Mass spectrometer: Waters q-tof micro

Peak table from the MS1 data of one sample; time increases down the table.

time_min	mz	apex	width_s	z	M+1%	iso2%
7.24	589.495	2.8e3	3	1	44	-
7.24	175.149	2.0e3	3	-	-	-
7.24	257.227	1.9e3	3	-	-	-
7.24	585.542	1.5e3	2	-	-	-
7.24	147.116	1.4e3	2	-	-	-
7.25	1156.005	7.3e3	3	1	84	39
7.25	1056.837	2.8e3	4	1	88	-
7.25	161.133	2.3e3	3	-	-	-
7.25	285.258	2.0e3	3	-	-	-
7.25	1151.049	1.7e3	3	1	85	-
7.26	1004.806	1.1e4	3	1	74	-
7.26	680.691	3.7e3	3	-	-	-
7.26	968.771	3.2e3	2	1	43	-
7.26	790.693	2.0e3	3	-	-	-
7.26	702.668	1.4e3	3	-	-	-
7.27	547.473	2.8e3	4	-	-	-
7.27	894.757	2.5e3	2	-	-	-
7.27	986.818	1.4e3	2	-	-	-
7.28	890.753	2.3e3	2	-	-	-
7.28	950.749	4.3e3	2	1	72	21
7.28	977.768	2.8e3	2	-	-	-
7.28	724.712	2.1e3	2	1	55	-
7.28	1002.793	2.1e3	3	-	-	-
7.28	842.724	5.1e3	4	1	63	-
7.28	976.768	4.4e3	4	1	49	-
7.28	873.692	3.5e3	2	-	-	-
7.28	847.684	2.8e3	3	1	69	-
7.28	863.682	2.4e3	1	-	-	-
7.28	891.742	1.8e3	2	1	57	-
7.28	599.502	1.4e3	4	1	38	-
7.28	1018.747	1.4e3	1	-	-	-
7.28	791.560	1.4e3	1	-	-	-
7.29	891.757	2.3e3	2	-	-	-
7.29	982.813	4.8e3	5	1	30	-
7.29	944.772	2.9e3	8	1	81	-
7.29	778.702	1.5e3	3	-	-	-
7.29	1003.784	1.3e3	3	-	-	-
7.29	868.739	4.4e3	11	-	-	-
7.30	863.652	2.8e3	3	1	55	-
7.30	909.766	2.3e3	3	-	-	-
7.30	920.766	2.0e3	2	-	-	-
7.30	847.676	1.8e3	4	-	-	-
7.30	750.697	1.6e3	2	1	49	-
7.30	949.735	1.6e3	5	-	-	-
7.30	966.721	1.4e3	2	-	-	-
7.31	978.789	3.2e3	3	1	52	-
7.31	821.659	2.7e3	2	1	45	-
7.31	724.686	2.2e3	4	1	55	-
7.31	837.641	2.6e3	2	1	47	-
7.31	326.382	1.6e3	2	-	-	-
7.31	729.642	1.5e3	2	-	-	-
7.31	755.661	1.4e3	1	-	-	-
7.31	817.714	2.0e3	2	1	49	-
7.31	857.738	1.4e3	2	-	-	-
7.31	910.773	1.4e3	4	1	37	-
7.32	874.703	1.9e3	7	-	-	-
7.32	844.730	1.6e3	4	-	-	-
7.32	1054.816	1.5e3	3	1	63	-
7.32	729.630	1.5e3	2	-	-	-
7.32	935.781	2.4e3	2	-	-	-
7.32	889.704	1.4e3	3	-	-	-
7.33	890.674	1.5e3	7	-	-	-
7.33	1058.854	7.5e3	3	1	65	34
7.33	918.753	1.4e3	2	-	-	-
7.33	778.676	1.4e3	1	-	-	-
7.33	924.738	3.5e3	3	1	83	-
7.33	950.749	2.9e3	3	-	-	-
7.34	916.696	2.0e3	2	-	-	-
7.34	708.513	1.9e3	9	-	-	-
7.34	946.773	1.6e3	5	-	-	-
7.34	873.696	2.0e3	7	-	-	-
7.34	790.571	1.5e3	2	-	-	-
7.35	920.762	3.1e3	2	-	-	-
7.36	916.686	1.7e3	6	1	55	-
7.36	935.878	1.6e3	3	-	-	-
7.36	1031.826	1.4e3	2	-	-	-
7.36	997.807	3.4e3	5	-	-	-
7.36	926.731	1.7e3	4	-	-	-
7.36	895.759	3.1e3	5	-	-	-
7.36	934.879	2.4e3	2	1	71	-
7.36	1017.730	2.3e3	4	1	100	45
7.36	1001.759	2.2e3	3	1	98	-
7.37	834.727	2.9e3	2	-	-	-
7.37	797.664	8.7e3	6	1	58	18
7.37	813.637	8.5e3	4	1	53	27
7.37	996.804	4.3e3	3	-	-	-
7.37	722.510	1.6e3	11	-	-	-
7.37	703.625	1.4e3	2	-	-	-
7.37	664.457	2.3e3	3	-	-	-
7.37	698.659	1.4e3	1	-	-	-
7.38	991.718	5.8e3	3	1	63	-
7.38	975.743	4.2e3	3	1	91	-
7.38	1011.812	1.9e3	4	1	79	-
7.38	1012.808	1.6e3	4	-	-	-
7.38	795.718	2.9e3	2	-	-	-
7.38	998.808	2.0e3	4	1	62	-
7.38	832.689	1.7e3	2	-	-	-
7.38	862.698	1.7e3	2	-	-	-
7.38	708.508	1.7e3	10	-	-	-
7.38	186.222	1.4e3	28	-	-	-
7.38	794.720	8.1e3	5	1	45	-
7.38	970.788	8.1e3	3	1	67	-
7.38	824.687	2.2e3	1	-	-	-
7.39	721.506	3.4e3	34	1	37	-
7.39	1084.871	3.0e3	4	1	66	-
7.39	859.738	1.9e3	3	-	-	-
7.39	807.720	6.9e3	3	1	66	15
7.39	821.743	2.0e3	6	1	52	-
7.39	760.584	1.8e3	2	-	-	-
7.40	833.733	4.6e3	3	-	-	-
7.40	965.701	3.5e3	2	-	-	-
7.40	949.730	2.6e3	3	-	-	-
7.40	944.773	6.6e3	2	1	63	-
7.40	1069.353	4.5e3	2	1	86	63
7.40	781.703	3.0e3	3	-	-	-
7.40	1018.818	1.4e3	1	-	-	-
7.41	745.632	6.7e3	3	1	57	-
7.41	1068.352	3.7e3	3	-	-	-
7.41	951.736	2.0e3	5	-	-	-
7.41	761.604	5.9e3	3	1	63	24
7.41	966.707	2.3e3	3	-	-	-
7.41	985.800	1.4e3	3	1	81	-
7.41	824.746	1.4e3	2	1	53	-
7.41	823.678	5.2e3	7	1	54	-
7.41	839.653	4.8e3	7	1	50	-
7.42	818.724	1.1e4	9	1	65	-
7.42	969.827	8.5e3	1	1	78	-
7.42	859.752	3.5e3	6	1	55	-
7.42	369.349	2.7e3	2	-	-	-
7.42	995.813	1.7e3	3	-	-	-
7.43	790.561	2.5e3	10	-	-	-
7.44	968.805	9.5e3	3	-	-	-
7.44	1056.835	6.4e3	3	1	72	-
7.44	885.760	2.8e3	2	-	-	-
7.44	994.817	2.5e3	4	1	90	-
7.44	990.787	1.4e3	3	-	-	-
7.44	860.749	1.9e3	4	-	-	-
7.44	1020.823	1.7e3	1	1	74	86
7.44	1059.845	1.4e3	2	-	-	-
7.45	876.711	1.9e3	4	-	-	-
7.45	980.798	1.7e3	3	1	72	-
7.45	722.511	1.6e3	1	-	-	-
7.45	884.754	1.5e3	6	-	-	-
7.45	615.495	1.4e3	4	-	-	-
7.45	850.702	2.5e3	3	-	-	-
7.45	1033.840	2.3e3	4	1	38	-
7.45	886.760	1.8e3	2	-	-	-
7.45	847.759	1.6e3	4	-	-	-
7.45	940.808	1.4e3	2	-	-	-
7.45	927.724	1.4e3	1	-	-	-
7.46	925.726	7.7e3	8	-	-	-
7.46	912.771	2.8e3	3	1	60	-
7.46	631.469	2.2e3	6	-	-	-
7.46	1003.774	1.4e3	2	-	-	-
7.46	1058.831	1.4e3	2	-	-	-
7.46	844.739	1.1e4	10	1	70	46
7.46	824.680	2.1e3	3	-	-	-
7.46	885.764	3.8e3	6	-	-	-
7.46	840.657	2.2e3	4	-	-	-
7.47	576.507	8.9e3	6	-	-	-
7.47	601.519	8.1e3	5	-	-	-
7.47	899.711	7.4e3	4	1	57	-
7.47	942.703	4.5e3	5	-	-	-
7.47	865.669	3.6e3	9	1	62	24
7.47	549.490	2.6e3	3	-	-	-
7.47	824.692	2.2e3	3	-	-	-
7.47	908.768	1.7e3	2	-	-	-
7.47	915.685	8.1e3	3	1	63	58
7.47	961.799	6.2e3	7	1	68	-
7.47	935.782	5.9e3	4	1	75	53
7.47	882.754	1.6e3	4	-	-	-
7.47	998.816	4.0e3	4	1	84	-
7.47	911.779	3.5e3	7	-	-	-
7.47	603.532	2.9e3	5	1	38	-
7.47	886.769	2.3e3	5	-	-	-
7.48	868.739	8.7e3	3	1	58	-
7.48	889.663	3.0e3	2	1	84	-
7.48	873.692	2.7e3	3	-	-	-
7.48	547.470	2.4e3	5	-	-	-
7.48	573.487	1.7e3	3	-	-	-
7.48	1003.762	1.5e3	1	1	78	-
7.48	909.771	3.1e3	3	1	78	-
7.48	996.795	2.5e3	2	-	-	-
7.48	1019.745	1.6e3	4	1	72	-
7.48	891.683	4.4e3	6	-	-	-
7.48	993.729	4.1e3	4	-	-	-
7.48	577.513	2.9e3	7	-	-	-
7.48	602.524	2.8e3	5	-	-	-
7.48	970.786	2.3e3	2	1	72	-
7.48	918.702	2.2e3	7	1	46	-
7.48	814.658	1.9e3	1	-	-	-
7.48	940.801	1.9e3	2	1	66	-
7.48	876.700	1.8e3	3	-	-	-
7.48	729.638	1.8e3	2	-	-	-
7.48	943.796	1.7e3	3	-	-	-
7.48	1001.829	1.5e3	3	-	-	-
7.48	1025.835	1.4e3	2	-	-	-
7.49	914.789	3.9e3	3	1	69	75
7.49	874.700	2.2e3	3	-	-	-
7.49	972.801	1.1e4	6	1	85	49
7.49	1013.826	3.4e3	4	1	73	-
7.49	859.740	1.8e3	3	-	-	-
7.50	912.783	2.8e3	7	-	-	-
7.50	892.687	2.7e3	4	1	47	-
7.50	721.519	2.6e3	1	-	-	-
7.50	1000.822	2.5e3	6	-	-	-
7.50	882.756	1.5e3	4	-	-	-
7.50	994.733	3.1e3	4	1	54	-
7.50	988.815	3.9e3	4	-	-	-
7.51	941.700	7.3e3	7	-	-	-
7.51	977.756	4.5e3	5	-	-	-
7.51	975.816	2.8e3	5	-	-	-
7.51	967.716	8.0e3	4	1	57	29
7.51	980.794	1.4e3	2	-	-	-
7.51	951.741	7.8e3	4	1	65	24
7.51	987.812	5.6e3	4	-	-	-
7.52	978.761	3.3e3	5	-	-	-
7.52	963.803	2.0e3	5	-	-	-
7.52	926.730	4.7e3	7	-	-	-
7.52	875.709	5.4e3	6	-	-	-
7.52	688.602	4.1e3	3	-	-	-
7.52	709.525	2.6e3	3	1	53	-
7.52	790.553	1.8e3	2	-	-	-
7.53	1058.851	4.2e3	3	1	76	-
7.53	943.709	2.9e3	7	-	-	-
7.53	627.532	1.4e3	5	-	-	-
7.53	785.663	3.3e3	3	1	48	-
7.53	943.720	2.3e3	3	-	-	-
7.53	1013.834	1.6e3	2	-	-	-
7.53	693.559	4.8e3	2	1	52	15
7.53	849.695	4.6e3	10	1	67	21
7.53	876.712	3.2e3	4	1	37	-
7.53	811.679	2.6e3	4	-	-	-
7.53	823.673	2.2e3	2	1	42	-
7.53	689.604	2.0e3	3	1	35	-
7.54	780.706	6.9e3	4	1	64	22
7.54	801.637	1.8e3	3	1	45	-
7.54	806.722	5.5e3	6	1	66	-
7.54	866.664	1.7e3	2	-	-	-
7.54	899.794	1.7e3	5	1	56	-
7.54	944.710	1.3e3	4	-	-	-
7.55	888.778	2.3e3	3	1	69	-
7.55	603.535	1.9e3	3	-	-	-
7.55	812.679	1.8e3	2	-	-	-
7.55	1010.843	2.8e3	4	-	-	-
7.55	901.724	5.1e3	9	1	63	29
7.55	927.741	4.8e3	4	1	62	-
7.55	754.692	3.6e3	2	1	52	-
7.55	953.757	1.8e3	3	-	-	-
7.55	790.560	1.7e3	2	-	-	-
7.55	873.765	1.6e3	2	-	-	-
7.55	759.652	1.4e3	2	1	61	-
7.56	1032.834	1.0e4	2	1	67	-
7.56	338.343	3.8e3	20	-	-	-
7.56	964.817	1.5e3	3	-	-	-
7.56	703.617	1.5e3	2	-	-	-
7.56	1060.855	1.5e3	3	-	-	-
7.56	1034.850	9.9e3	3	1	59	28
7.56	832.738	3.8e3	4	1	72	-
7.56	698.662	1.9e3	2	-	-	-
7.56	1005.797	1.4e3	3	-	-	-
7.56	996.803	1.4e3	2	1	86	-
7.57	1008.836	1.2e4	4	1	69	-
7.57	149.024	5.0e3	76	1	6	-
7.57	998.815	4.5e3	5	-	-	-
7.57	383.352	3.0e3	2	1	28	-
7.57	1004.795	2.8e3	4	1	42	16
7.57	925.789	2.2e3	4	-	-	-
7.57	698.670	1.9e3	2	-	-	-
7.57	963.826	1.5e3	1	-	-	-
7.57	882.764	1.4e3	1	-	-	-
7.57	937.800	2.0e3	2	-	-	-
7.57	979.780	1.7e3	4	-	-	-
7.57	708.722	1.3e3	2	1	54	-
7.58	921.784	1.8e3	2	-	-	-
7.58	934.793	1.4e3	2	-	-	-
7.58	1000.816	1.5e3	3	-	-	-
7.61	205.195	9.7e3	3	1	15	-
7.61	109.102	7.6e3	3	1	14	-
7.61	179.180	6.3e3	3	1	17	-
7.61	245.226	5.7e3	3	-	-	-
7.61	95.086	5.7e3	3	1	9	-
7.61	165.164	4.9e3	3	-	-	-
7.61	386.378	4.6e3	3	1	36	-
7.61	133.102	4.0e3	3	1	14	-
7.61	111.118	3.4e3	3	1	9	-
7.61	299.274	3.1e3	3	-	-	-
7.61	191.179	2.8e3	3	1	14	-
7.61	569.530	2.4e3	2	1	36	-
7.61	301.289	2.4e3	3	1	23	-
7.61	235.242	2.3e3	3	-	-	-
7.61	119.086	2.1e3	3	-	-	-
7.61	241.195	1.9e3	3	-	-	-
7.61	221.226	1.7e3	3	-	-	-
7.61	159.117	1.4e3	3	-	-	-
7.61	69.070	1.4e3	3	-	-	-
7.61	273.258	1.0e4	3	1	25	-
7.61	247.242	9.2e3	3	1	20	-
7.61	217.196	8.9e3	3	1	17	-
7.61	369.663	6.3e3	2	-	-	-
7.61	193.196	6.0e3	3	1	13	-
7.61	201.164	5.1e3	4	-	-	-
7.61	151.149	4.2e3	3	-	-	-
7.61	285.258	4.0e3	3	-	-	-
7.61	261.257	3.9e3	3	1	21	-
7.61	177.164	3.7e3	3	1	12	-
7.61	81.070	3.7e3	3	-	-	-
7.61	369.561	3.6e3	2	-	-	-
7.61	137.133	3.6e3	3	1	14	-
7.61	271.242	3.2e3	3	-	-	-
7.61	607.485	2.9e3	4	-	-	-
7.61	737.693	1.9e3	3	1	75	24
7.61	93.070	1.5e3	3	-	-	-
7.61	978.764	1.5e3	3	-	-	-
7.62	215.180	1.1e4	3	1	23	-
7.62	229.196	1.0e4	3	1	18	-
7.62	123.117	6.5e3	3	-	-	-
7.62	121.102	6.3e3	3	1	13	-
7.62	313.290	4.9e3	3	1	25	-
7.62	187.149	2.2e3	3	-	-	-
7.62	125.133	2.1e3	2	-	-	-
7.62	231.211	2.1e3	2	-	-	-
7.62	163.149	7.8e3	3	1	12	-
7.62	207.211	3.1e3	3	1	20	-
7.62	107.086	2.7e3	3	-	-	-
7.62	83.086	2.0e3	3	-	-	-
7.62	1177.009	1.5e3	3	-	-	-
7.62	97.102	2.9e3	3	-	-	-
7.62	1144.373	1.6e3	2	1	77	51
7.62	876.710	1.4e3	5	-	-	-
7.63	928.750	1.9e3	3	-	-	-
7.63	719.574	1.1e4	2	1	54	16
7.63	908.768	1.6e3	5	1	80	-
7.63	736.541	1.4e3	3	-	-	-
7.64	735.547	2.6e3	2	-	-	-
7.64	928.735	2.1e3	2	1	53	-
7.64	934.782	1.7e3	6	1	63	-
7.64	946.786	2.2e3	3	1	71	-
7.65	664.458	5.3e3	11	-	-	-
7.65	697.594	1.6e3	2	-	-	-
7.65	953.750	1.4e3	2	1	48	-
7.65	957.807	4.1e3	4	1	25	-
7.66	663.454	1.1e4	12	-	-	-
7.66	930.786	6.2e3	2	1	62	-
7.66	902.728	2.7e3	6	-	-	-
7.66	979.775	1.5e3	3	1	70	-
7.66	833.740	1.4e3	6	1	41	-
7.66	931.772	2.9e3	3	-	-	-
7.66	179.181	1.5e3	1	-	-	-
7.66	665.458	1.4e3	6	-	-	-
7.67	259.245	2.3e3	2	-	-	-
7.67	934.793	1.4e3	1	-	-	-
7.67	586.579	1.5e3	1	-	-	-
7.67	576.507	3.6e3	6	-	-	-
7.67	989.830	1.5e3	3	-	-	-
7.69	951.796	1.4e3	2	-	-	-
7.69	801.680	2.6e3	1	-	-	-
7.69	1034.850	2.0e3	3	-	-	-
7.69	815.652	6.5e3	3	-	-	-
7.70	338.342	3.9e3	38	-	-	-
7.70	836.753	3.8e3	4	1	28	-
7.70	790.575	1.7e3	2	-	-	-
7.70	972.805	6.4e3	3	1	52	-
7.70	859.771	1.9e3	3	-	-	-
7.70	603.534	6.8e3	4	1	46	-
7.70	601.519	3.6e3	4	1	38	-
7.70	816.655	3.5e3	3	1	43	-
7.71	1000.832	9.7e3	3	1	77	-
7.71	575.503	9.2e3	6	-	-	-
7.71	577.518	4.5e3	8	1	40	-
7.71	858.754	3.2e3	6	1	66	27
7.71	809.732	3.0e3	3	1	70	-
7.71	789.637	2.9e3	2	-	-	-
7.71	549.486	2.8e3	4	-	-	-
7.71	850.767	1.8e3	6	-	-	-
7.71	810.731	1.7e3	2	-	-	-
7.71	773.662	1.1e4	2	1	55	12
7.71	888.784	5.4e3	7	1	40	-
7.71	996.869	2.2e3	1	-	-	-
7.71	1005.785	2.1e3	2	1	61	-
7.71	804.778	1.8e3	3	1	34	-
7.71	867.683	7.3e3	7	1	59	30
7.71	827.698	3.3e3	5	-	-	-
7.71	669.561	3.0e3	2	-	-	-
7.71	960.808	2.1e3	3	1	58	-
7.72	998.844	2.5e3	3	-	-	-
7.72	850.781	1.7e3	2	-	-	-
7.72	669.555	3.2e3	3	1	41	-
7.72	960.820	1.6e3	3	1	79	-
7.72	326.378	1.4e3	5	-	-	-
7.72	930.794	1.4e3	3	1	78	-
7.73	970.820	8.6e3	2	1	66	-
7.73	996.834	6.7e3	3	1	66	-
7.73	979.773	6.2e3	8	1	73	-
7.73	664.601	3.9e3	2	1	46	-
7.73	832.737	2.0e3	2	-	-	-
7.73	1084.863	1.9e3	2	1	58	-
7.73	910.786	7.5e3	5	1	69	-
7.73	841.668	7.3e3	5	1	52	24
7.73	1015.841	2.3e3	7	-	-	-
